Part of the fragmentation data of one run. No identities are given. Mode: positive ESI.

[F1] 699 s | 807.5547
* (146.9798,3)
* (184.0715,1)
* (339.2881,1)
* (501.3441,1)
* (523.3253,5)
* (524.3273,2)
* (620.4717,1)
* (621.4704,1)
* (639.4947,2)
* (640.4999,1)
* (745.4670,2)
* (804.5543,1)
* (805.5793,37)
* (807.5557,100)

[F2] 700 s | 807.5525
* (146.9762,3)
* (523.3245,14)
* (524.3270,6)
* (620.4717,3)
* (621.4846,2)
* (639.4907,6)
* (745.4722,3)
* (804.5513,4)
* (805.5814,100)
* (807.5559,52)

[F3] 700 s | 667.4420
* (394.2359,7)
* (652.1060,6)
* (667.4479,100)

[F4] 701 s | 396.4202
* (284.2939,11)
* (285.2930,5)
* (396.4210,100)

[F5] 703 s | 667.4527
* (186.1223,7)
* (563.3882,6)
* (651.4294,12)
* (651.7719,8)
* (667.4477,100)

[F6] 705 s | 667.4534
* (409.2646,7)
* (496.2721,7)
* (552.3384,13)
* (608.3915,5)
* (667.4502,100)

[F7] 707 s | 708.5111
* (439.2012,11)
* (495.2654,63)
* (496.2699,19)
* (497.2672,3)
* (551.3282,93)
* (552.3324,35)
* (553.3321,7)
* (607.3909,100)
* (608.3946,47)
* (609.3962,9)
* (663.4528,88)
* (664.4587,46)
* (665.4622,9)
* (708.5094,5)

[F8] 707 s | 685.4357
* (685.4355,100)

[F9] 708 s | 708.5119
* (439.2024,11)
* (440.2058,3)
* (495.2655,65)
* (496.2694,21)
* (551.3286,90)
* (552.3324,37)
* (553.3317,6)
* (607.3909,100)
* (608.3943,45)
* (609.3988,9)
* (663.4533,95)
* (664.4572,47)
* (665.4626,10)
* (708.5124,3)

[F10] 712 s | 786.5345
* (124.0867,39)
* (125.0836,14)
* (167.9776,6)
* (184.0743,19)
* (325.2128,5)
* (504.2448,7)
* (505.2454,6)
* (551.3317,9)
* (607.3879,5)
* (783.5746,5)
* (784.4859,100)

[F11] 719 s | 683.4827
* (90.9772,3)
* (325.2093,3)
* (543.4889,2)
* (615.3897,2)
* (615.4930,100)
* (616.4993,40)
* (617.5030,6)

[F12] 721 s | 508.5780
* (256.2632,5)
* (256.3018,3)
* (284.2966,3)
* (284.3378,2)
* (506.5665,3)
* (508.5792,100)

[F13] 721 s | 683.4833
* (90.9776,4)
* (615.4977,100)
* (616.5002,41)
* (617.5068,9)
* (618.4995,3)

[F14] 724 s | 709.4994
* (495.2703,5)
* (573.4892,9)
* (607.3928,6)
* (641.5092,100)
* (642.5134,44)
* (643.5186,10)
* (705.8023,12)
* (706.1358,16)
* (706.4622,6)
* (706.8130,6)

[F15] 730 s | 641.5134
* (339.2894,7)
* (639.4091,5)
* (641.5108,100)

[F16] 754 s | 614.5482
* (614.5488,100)

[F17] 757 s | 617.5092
* (475.9938,8)
* (477.9835,9)
* (540.0059,20)
* (558.0147,9)
* (614.5510,7)
* (617.5101,100)

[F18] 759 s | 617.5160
* (393.9767,10)
* (539.9995,22)
* (558.0178,8)
* (617.5091,100)

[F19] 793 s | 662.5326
* (206.1897,11)
* (208.2066,63)
* (209.2085,9)
* (236.2348,5)
* (336.3263,19)
* (337.3289,4)
* (500.4857,4)
* (502.4997,80)
* (503.5030,28)
* (504.5061,6)
* (520.5089,100)
* (521.5125,33)
* (522.5174,8)
* (600.4769,7)

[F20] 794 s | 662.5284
* (206.1898,11)
* (208.2064,70)
* (209.2090,10)
* (236.2369,6)
* (312.3265,5)
* (336.3255,24)
* (502.4980,90)
* (503.5030,32)
* (504.5063,7)
* (520.5081,100)
* (521.5120,36)
* (522.5170,8)
* (600.4736,7)
* (622.0270,8)

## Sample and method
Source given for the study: food metagenome
Acquired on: maXis
Preparation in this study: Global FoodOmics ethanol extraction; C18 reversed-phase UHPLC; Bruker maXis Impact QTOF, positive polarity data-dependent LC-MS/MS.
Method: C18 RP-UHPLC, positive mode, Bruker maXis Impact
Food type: Worm
Material: wax worm (center piece)
Setting: food
Extract: ethanol
Dataset: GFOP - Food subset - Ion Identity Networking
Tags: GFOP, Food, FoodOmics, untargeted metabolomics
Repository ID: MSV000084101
